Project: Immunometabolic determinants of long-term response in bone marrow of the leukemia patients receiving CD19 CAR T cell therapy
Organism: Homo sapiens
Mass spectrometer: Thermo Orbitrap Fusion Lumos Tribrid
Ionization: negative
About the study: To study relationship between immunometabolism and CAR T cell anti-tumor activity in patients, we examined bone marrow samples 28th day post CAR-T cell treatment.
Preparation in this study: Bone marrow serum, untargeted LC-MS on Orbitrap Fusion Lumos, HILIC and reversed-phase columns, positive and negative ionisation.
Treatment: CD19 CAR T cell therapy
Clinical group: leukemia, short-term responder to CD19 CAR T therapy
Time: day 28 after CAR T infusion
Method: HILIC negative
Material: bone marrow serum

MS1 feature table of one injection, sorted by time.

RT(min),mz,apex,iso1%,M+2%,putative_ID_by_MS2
1.04,417.3019,1.8e6,-,-,
1.04,392.1001,1.8e6,-,-,
1.04,589.4481,1.6e6,34,-,
1.04,285.2434,1.6e6,-,-,
1.04,409.2965,1.4e6,-,-,
1.04,135.0451,1.1e6,-,-,
1.05,252.0448,1.7e8,-,-,C10H10N3O3S-
1.05,293.1759,1.8e7,17,-,
1.05,271.2278,1.0e7,18,-,C16H31O3-
1.05,537.4164,9.5e6,33,-,
1.05,236.1054,5.6e6,-,-,
1.05,221.1547,4.2e6,13,-,
1.05,165.0921,2.8e6,-,-,
1.05,311.2229,2.7e6,18,-,
1.05,313.2386,2.7e6,-,-,
1.05,309.1710,2.5e6,-,-,
1.05,483.3693,2.4e6,27,-,
1.05,509.3849,2.3e6,33,-,
1.05,481.3536,2.0e6,33,-,
1.05,321.2435,1.9e6,-,-,
1.05,315.2541,1.5e6,-,-,
1.05,507.3693,1.4e6,-,-,
1.05,121.0295,1.3e6,-,-,
1.05,479.3382,1.3e6,-,-,
1.05,163.0765,1.2e6,-,-,
1.05,241.1811,1.1e6,-,-,
1.06,242.1762,1.1e6,-,-,
1.07,222.0484,1.0e7,11,-,C10H6F2N3O-
1.07,344.0965,2.2e6,15,-,
1.09,89.0244,3.1e6,4,-,C3H5O3-
1.10,157.9009,4.2e6,-,-,
1.18,582.3781,5.7e6,30,6,LPC 18:0; C26H54NO7P [M+CH3COO]-
1.18,508.3412,1.4e6,27,5,C25H51NO7P-
1.19,100.9336,2.9e6,-,-,
1.19,130.9441,1.7e6,-,-,
1.19,230.0129,1.7e6,-,-,
1.19,115.9207,1.3e6,-,-,
1.19,212.0023,1.1e6,10,-,
1.20,150.0560,2.9e7,9,-,
1.20,554.3466,1.1e7,28,5,
1.20,480.3099,3.9e6,25,4,C23H47NO7P-
1.20,580.3626,3.6e6,32,-,C28H55NO9P-
1.20,391.2857,3.3e6,28,-,
1.20,578.3472,3.1e6,28,-,
1.20,602.3475,1.6e6,32,-,
1.22,254.9817,2.7e6,6,5,C6H7O9S-
1.22,297.2435,1.7e6,20,-,
1.24,112.9856,1.3e7,-,-,
1.24,116.9287,7.9e6,-,-,
1.26,283.2642,9.3e6,19,-,C18H35O2-
1.26,158.0612,2.3e6,11,-,C10H8NO-
1.27,495.4058,1.3e6,33,-,C30H55O5-
1.28,557.4579,2.5e6,41,-,
1.28,383.1535,1.9e6,19,-,
1.29,583.2568,1.9e7,36,8,
1.29,359.2077,5.2e6,19,-,C18H31O7-
1.29,291.1246,1.1e6,-,-,
1.31,425.3642,3.4e6,25,-,C26H49O4-
1.31,449.3640,2.4e6,31,-,
1.31,573.4530,2.3e6,40,-,
1.31,575.4685,2.0e6,43,-,
1.31,521.4213,1.9e6,35,-,
1.32,112.9856,1.4e7,2,-,
1.32,144.0455,4.8e6,10,-,
1.32,493.3902,2.0e6,29,-,C30H53O5-
1.33,116.9285,7.7e6,-,-,
1.33,447.3483,5.4e6,28,-,
1.33,539.4322,4.3e6,31,6,C32H59O6-
1.33,473.3640,1.7e6,33,-,
1.33,421.3329,1.7e6,26,-,
1.33,577.4840,1.2e6,40,-,
1.33,431.3170,1.2e6,26,-,
1.34,294.0554,1.3e8,13,4,
1.34,445.3328,1.5e7,30,-,C28H45O4-
1.34,357.0512,1.1e7,14,4,
1.34,593.4795,7.8e6,37,-,C36H65O6-
1.34,198.0230,6.1e6,6,4,C8H8NO3S-
1.34,595.4948,5.4e6,42,8,C36H67O6-
1.34,465.3588,3.8e6,30,-,C28H49O5-
1.34,517.3902,1.9e6,-,-,C32H53O5-
1.35,467.3744,6.9e6,28,-,
1.35,463.3434,2.4e6,28,-,C28H47O5-
1.35,591.4639,2.3e6,40,-,C36H63O6-
1.35,491.3745,2.2e6,34,-,C30H51O5-
1.35,519.4057,1.9e6,34,-,C32H55O5-
1.35,437.3277,1.6e6,30,-,C26H45O5-
1.35,443.3172,1.6e6,26,-,
1.37,293.1759,7.9e6,16,2,
1.37,365.2697,3.8e6,26,-,C22H37O4-
1.37,236.1055,2.2e6,-,-,
1.37,221.1547,1.6e6,12,-,
1.38,511.4006,1.2e6,35,-,
1.39,165.0921,7.0e6,11,-,C10H13O2-
1.40,537.4164,6.2e6,35,-,
1.40,171.0121,1.8e6,-,-,
1.40,238.0776,1.2e6,28,-,
1.40,315.2541,1.1e6,19,-,
1.41,311.2229,2.7e6,22,-,
1.41,205.0505,2.2e6,-,-,C11H9O4-
1.41,313.2386,2.2e6,19,-,C18H33O4-
1.41,489.3588,2.1e6,38,-,
1.41,171.1027,1.9e6,12,-,
1.41,535.4008,1.2e6,38,-,
1.41,163.0765,1.2e6,9,-,
1.41,309.1710,1.1e6,18,-,
1.41,297.2435,1.1e6,17,-,
1.41,351.2542,1.1e6,23,-,
1.41,439.3433,1.1e6,-,-,
1.42,263.1288,2.4e6,15,-,
1.42,241.1810,1.4e6,15,-,
1.42,299.2592,1.3e6,17,-,
1.43,271.2278,4.5e6,16,-,C16H31O3-
1.43,268.0397,2.7e6,-,-,C10H10N3O4S-
1.43,385.2386,1.8e6,26,-,
1.43,364.1029,1.6e6,-,-,
1.43,239.1653,1.2e6,14,-,
1.44,254.0605,3.3e6,-,-,C10H12N3O3S-
1.44,298.0868,2.8e6,-,-,C12H16N3O4S-
1.44,283.1088,1.8e6,16,-,
1.44,431.3170,1.6e6,28,-,
1.44,389.2700,1.4e6,24,-,
1.44,157.0870,1.3e6,8,-,
1.46,227.1289,3.9e6,12,-,C12H19O4-
1.48,146.9659,1.7e6,-,-,
1.51,309.2073,1.9e6,19,-,
1.51,242.1762,1.9e6,14,-,
1.57,129.0308,4.6e6,5,-,C4H5N2O3-
1.58,229.0578,1.3e6,8,-,C7H9N4O5-
1.60,183.0299,2.5e6,9,-,C8H7O5-
1.61,157.0870,1.4e6,10,-,C8H13O3-
1.61,187.1340,1.2e6,11,-,C10H19O3-
1.62,391.2856,1.8e7,27,4,C24H39O4-
1.62,451.3070,3.1e6,28,-,C26H43O6-
1.65,116.9285,6.9e6,-,-,
1.77,310.0504,9.8e6,12,4,C12H12N3O5S-
1.83,241.0871,1.6e6,16,-,
1.83,173.0368,1.5e6,6,-,C6H6FN2O3-
1.84,116.9285,1.4e7,0,1,
1.87,116.9285,1.3e7,-,-,
1.90,101.0244,1.2e6,6,-,
1.90,151.0513,1.2e6,-,-,C7H7N2O2-
1.95,121.0295,1.5e6,9,-,
1.99,267.1237,1.3e7,15,2,C14H19O5-
2.00,223.1340,1.8e6,13,-,
2.06,129.0557,5.6e7,0,1,
2.06,130.0589,3.9e6,3,-,
2.06,281.1007,1.7e6,15,-,
2.07,111.0200,1.9e6,5,-,C4H3N2O2-
2.18,89.0246,2.4e6,-,-,C3H5O3-
2.18,78.9188,2.2e6,-,-,
2.20,112.9856,1.2e7,-,-,
2.23,287.9942,1.9e7,-,-,
2.30,158.9391,1.2e7,-,-,
2.31,89.0244,3.4e6,-,-,C3H5O3-
2.31,134.8946,1.7e6,-,-,
2.33,116.9285,1.4e7,-,-,
2.33,117.9286,1.7e6,-,-,
2.35,236.1055,1.6e6,14,-,
2.36,224.0619,3.2e6,22,-,
2.37,115.0400,1.8e7,6,-,
2.37,311.1687,5.7e6,18,2,C17H27O3S-
2.37,293.1759,5.6e6,-,-,C17H25O4-
2.37,325.1844,4.3e6,19,5,
2.37,339.2000,2.2e6,20,-,
2.37,297.1530,2.2e6,17,5,C16H25O3S-
2.37,554.3468,1.9e6,29,6,
2.37,221.1547,1.3e6,18,-,C14H21O2-
2.38,242.1762,1.2e6,15,-,C13H24NO3-
2.40,89.0244,3.4e6,-,-,C3H5O3-
2.41,113.0244,2.7e6,-,-,
2.42,89.0246,2.8e6,-,-,C3H5O3-
2.47,80.9167,4.9e7,-,-,
2.47,78.9188,4.4e7,-,-,
2.47,115.0402,1.6e7,-,-,
2.50,80.9170,4.3e7,-,-,
2.51,180.8421,6.0e6,-,-,
2.51,178.8442,5.8e6,-,-,
2.53,115.0400,1.2e7,-,-,
2.53,258.9645,1.2e6,6,-,
2.53,256.9667,1.2e6,-,-,
2.57,165.0417,1.7e6,7,-,3-Methylxanthine; C6H6N4O2 [M-H]-
2.58,239.0925,3.0e6,12,-,C12H15O5-
2.64,261.0074,1.2e6,9,-,
2.65,89.0244,2.3e6,-,-,C3H5O3-
2.80,113.0245,2.7e6,-,-,
2.82,113.0243,2.9e6,6,-,
2.84,89.0244,3.0e6,-,-,C3H5O3-
2.86,131.0350,1.8e6,-,-,
2.86,87.0090,1.7e6,-,-,C3H3O3-
2.89,113.0243,2.7e6,-,-,
2.94,113.0245,2.5e6,-,-,
2.95,288.9957,3.1e6,-,-,
2.96,197.0680,1.1e6,-,-,C7H9N4O3-
3.04,113.0245,2.3e6,-,-,
3.10,131.0713,2.2e6,-,-,C6H11O3-
3.12,113.0245,2.1e6,-,-,
3.15,165.0557,2.1e6,-,-,3-phenyllactic acid; C9H10O3 [M-H]-
3.33,117.0556,3.0e6,-,-,
3.36,89.0244,2.3e6,-,-,C3H5O3-
3.39,101.0244,1.9e6,-,-,C4H5O3-
3.41,117.0557,3.9e6,-,-,
3.45,89.0246,2.3e6,-,-,C3H5O3-
3.46,257.0779,1.5e6,-,-,C10H13N2O6-
3.49,112.9856,1.1e7,-,-,
3.66,159.9392,1.4e6,-,-,
3.66,160.9356,1.3e6,-,-,
3.67,89.0244,2.7e6,-,-,C3H5O3-
3.69,89.0246,2.3e6,-,-,C3H5O3-
3.71,112.9858,1.1e7,-,-,
3.80,89.0244,2.6e6,-,-,C3H5O3-
3.82,122.0839,2.8e6,-,-,
3.85,115.0400,1.2e6,-,-,
3.89,122.0839,2.8e6,-,-,
3.91,122.0841,2.9e6,-,-,
3.91,112.0516,2.4e6,-,-,
3.93,87.0090,2.6e6,-,-,C3H3O3-
3.96,87.0087,3.5e6,-,-,C3H3O3-
4.02,87.0087,4.3e6,-,-,C3H3O3-
4.05,117.0556,1.8e7,0,-,C5H9O3-
4.05,118.0590,1.1e6,-,-,
4.10,151.0261,2.2e6,-,-,
4.12,361.1254,2.5e6,-,-,
4.15,112.9855,1.1e7,-,-,
4.17,89.0246,2.0e6,-,-,C3H5O3-
4.26,243.0622,3.3e7,10,1,C9H11N2O6-
4.26,303.0835,1.7e6,12,-,
4.26,357.0553,1.2e6,12,-,
4.27,279.0389,4.6e6,10,30,
4.28,306.0580,3.3e6,10,-,
4.29,112.0516,2.2e7,5,-,
4.31,331.0784,9.9e6,13,2,
4.32,245.0778,4.8e6,10,-,
4.35,333.0942,1.3e6,14,-,
4.45,135.0312,2.4e7,-,-,C5H3N4O-
4.48,136.0345,1.4e6,-,-,
4.53,112.9856,1.1e7,-,-,
4.57,204.0665,2.2e6,13,-,Indolelactic acid; C11H11NO3 [M-H]-
4.67,112.9858,9.9e6,-,-,
4.70,112.9856,1.1e7,-,-,
4.70,116.9287,5.9e6,-,-,
4.71,197.0068,1.6e6,-,-,
4.72,87.0087,2.3e7,4,-,C3H3O3-
4.72,582.3421,1.4e6,-,-,
4.72,255.9681,1.2e6,-,-,
4.75,116.9285,5.8e6,-,-,
4.77,112.9858,9.9e6,-,-,
4.92,112.9858,9.4e6,-,-,
4.93,116.9285,4.7e6,-,-,
4.96,141.0169,2.0e6,-,-,C4H6NaO4-
5.00,112.9858,9.6e6,-,-,
5.07,116.9287,3.0e6,-,-,
5.13,582.3781,3.0e6,32,6,LPC 18:0; C26H54NO7P [M+CH3COO]-
5.13,116.9285,2.6e6,-,-,
5.14,580.3624,1.9e6,31,-,
5.16,112.9857,7.9e6,-,-,
5.20,578.3471,2.1e6,31,-,
5.21,480.3098,3.5e6,24,4,C23H47NO7P-
5.22,554.3464,9.2e6,29,6,C26H53NO9P-
5.26,73.0297,1.3e6,-,-,
5.29,353.1606,1.7e7,20,3,C18H25O7-
5.35,112.9858,8.8e6,-,-,
5.37,112.9855,9.6e6,-,-,
5.38,89.0246,1.7e6,-,-,C3H5O3-
5.39,199.0379,1.6e6,-,-,
5.40,112.9856,8.8e6,-,-,
5.41,163.0612,6.1e6,6,1,C6H11O5-
5.42,223.0823,2.9e7,9,2,
5.45,602.3473,3.2e6,31,18,
5.46,582.3778,1.2e7,29,6,LPC 18:0; C26H54NO7P [M+CH3COO]-
5.46,508.3410,2.6e6,30,5,C25H51NO7P-
5.47,580.3621,8.2e6,31,-,C28H55NO9P-
5.47,109.0407,2.9e6,-,-,C5H5N2O-
5.47,506.3253,2.2e6,29,-,
5.50,578.3468,1.1e7,29,-,
5.50,504.3100,3.1e6,26,-,C25H47NO7P-
5.50,73.0294,1.6e6,4,-,
5.51,554.3465,4.8e7,30,5,
5.51,480.3098,1.7e7,26,4,C23H47NO7P-
5.51,112.9856,8.6e6,-,-,
5.51,89.0244,2.4e6,-,-,C3H5O3-
5.52,552.3314,1.7e6,30,-,
5.52,436.2837,1.4e6,23,-,C21H43NO6P-
5.53,109.0407,2.8e6,6,-,C5H5N2O-
5.55,151.0261,1.0e7,6,-,
5.55,526.3156,1.2e6,27,-,
5.56,524.2786,2.3e6,27,-,LPE 22:6; C27H44NO7P [M-H]-
5.57,112.9858,6.8e6,-,-,
5.57,500.2786,3.9e6,26,-,
5.57,480.3098,2.5e6,25,3,
5.58,478.2941,2.8e6,25,-,LPE 18:1; C23H46NO7P [M-H]-
5.61,103.0400,6.6e6,-,-,C4H7O3-
5.61,452.2786,4.0e6,24,4,LPE 16:0; C21H44NO7P [M-H]-
5.61,476.2785,3.9e6,24,-,LPE 18:2; C23H44NO7P [M-H]-
5.66,116.9285,3.3e6,-,-,
5.68,112.9858,6.2e6,-,-,
5.69,369.1555,3.4e6,21,3,C18H25O8-
5.70,103.0400,1.6e7,5,1,C4H7O3-
5.71,103.0402,1.4e7,0,1,C4H7O3-
5.71,89.0244,1.9e6,-,-,C3H5O3-
5.71,254.6229,1.7e6,29,-,
5.77,448.3072,2.2e6,28,-,
5.79,507.2237,2.9e6,26,5,C26H35O10-
5.79,369.1556,1.9e6,19,-,C18H25O8-
5.81,103.0402,9.4e6,-,-,C4H7O3-
5.81,89.0244,1.9e6,-,-,C3H5O3-
5.81,222.1347,1.6e6,9,-,
5.82,448.3072,2.4e6,27,4,
5.85,103.0401,6.7e6,-,-,C4H7O3-
5.86,116.9285,3.7e6,-,-,
5.87,181.0507,3.7e6,10,-,
5.87,197.8080,1.7e6,2,47,
5.87,92.9280,1.5e6,-,-,
5.87,195.8110,1.4e6,-,-,
5.88,134.8947,1.6e7,0,34,
5.88,135.8947,1.8e6,8,29,
5.89,309.1015,5.0e6,13,4,C12H21O7S-
6.00,309.1014,2.6e6,13,4,C12H21O7S-
6.06,89.0244,3.9e6,-,-,C3H5O3-
6.09,112.9856,4.4e6,-,-,
6.13,158.9391,1.6e6,2,1,
6.14,263.1037,5.9e6,14,2,Phenylacetylglutamine; C13H16N2O4 [M-H]-
6.15,112.9856,4.7e6,-,-,
6.16,309.1015,1.9e6,11,-,C12H21O7S-
6.17,92.9280,1.1e6,-,-,
6.18,255.8223,1.2e6,-,-,
6.18,257.8192,1.2e6,-,-,
6.20,263.1037,3.0e6,14,-,Phenylacetylglutamine; C13H16N2O4 [M-H]-
6.23,112.9858,3.6e6,-,-,
6.25,92.9280,1.8e6,-,-,
6.25,94.9250,1.2e6,-,-,
6.28,134.8947,2.8e7,0,35,
6.28,135.8947,3.1e6,8,35,
6.28,132.9003,1.4e6,-,-,
6.29,112.9859,3.3e6,-,-,
6.33,197.8080,2.9e6,-,-,
6.33,195.8110,2.3e6,-,-,
6.34,243.0622,1.2e7,10,1,Pseudouridine; C9H12N2O6 [M-H]-
6.34,90.0275,4.7e6,2,-,
6.34,153.0306,1.2e6,5,-,C6H5N2O3-
6.36,187.0420,2.3e6,6,-,
6.36,243.9681,2.3e6,10,2,
6.36,199.8050,1.4e6,3,22,
6.37,89.0243,1.5e8,0,1,C3H5O3-
6.37,90.0274,6.0e6,1,1,
6.37,112.9856,3.6e6,-,-,
6.41,89.0244,6.5e7,0,-,C3H5O3-
6.42,256.0594,1.1e6,8,31,
6.44,92.9280,1.2e6,-,-,
6.45,116.9285,4.5e6,-,-,
6.47,112.9858,4.0e6,-,-,
6.49,218.1033,2.2e6,9,-,pantothenic acid; C9H17NO5 [M-H]-
6.50,194.9059,1.3e6,-,-,
6.51,130.0510,1.5e6,6,-,C5H8NO3-
6.52,165.0750,2.2e7,8,-,
6.52,164.0717,1.4e7,-,-,
6.53,203.0825,3.4e6,12,-,C11H11N2O2-
6.54,189.0405,3.2e6,8,1,
6.56,158.9391,1.6e6,-,-,
6.57,119.0349,1.5e6,5,-,
6.60,130.0873,1.1e7,0,-,C6H12NO2-
6.61,103.0037,3.1e6,2,1,
6.61,104.0099,1.5e6,3,-,
6.64,215.0327,3.2e6,7,32,
6.69,145.0142,1.2e6,6,-,C5H5O5-
6.77,130.0873,9.5e6,0,-,C6H12NO2-
6.77,287.9942,4.6e6,15,2,
6.82,112.9856,5.6e6,-,-,
6.84,181.0718,1.2e6,6,-,C6H14O6 [M-H]-
6.89,156.9908,1.2e8,4,8,
6.89,352.9450,1.2e7,9,20,
6.89,450.9222,6.5e6,11,26,
6.89,254.9679,5.0e6,7,14,
6.89,548.8996,1.7e6,12,34,
6.98,148.0438,3.2e6,5,5,
7.10,295.0646,2.8e6,8,2,C8H14F3O8-
7.10,271.1034,1.5e6,10,2,C9H19O9-
7.11,217.0483,1.9e7,7,33,
7.11,244.0674,4.2e6,-,-,
7.11,158.9391,1.2e6,-,-,
7.12,112.9856,7.0e6,2,-,
7.19,113.0244,1.8e6,-,-,
7.20,124.1218,2.1e6,-,-,
7.20,116.0716,1.2e6,-,-,
7.22,287.9943,3.8e6,13,2,
7.22,71.0138,1.7e6,-,-,
7.23,215.0327,1.3e7,6,32,
7.23,242.0518,2.4e6,7,1,C6H12NO9-
7.23,146.0822,1.6e6,6,-,C6H12NO3-
7.23,269.0878,1.2e6,10,-,C9H17O9-
7.25,112.9856,4.9e6,-,-,
7.25,71.0138,2.2e6,-,-,
7.26,113.0244,5.0e6,6,1,
7.26,101.0244,3.6e6,5,-,C4H5O3-
7.26,119.0349,3.1e6,-,-,
7.26,143.0348,3.0e6,6,-,
7.26,161.0456,3.0e6,6,-,
7.27,181.0717,9.2e7,7,1,
7.27,124.1218,4.7e7,5,1,
7.27,116.0717,9.3e6,5,-,C5H10NO2-
7.27,304.1854,7.7e6,11,-,
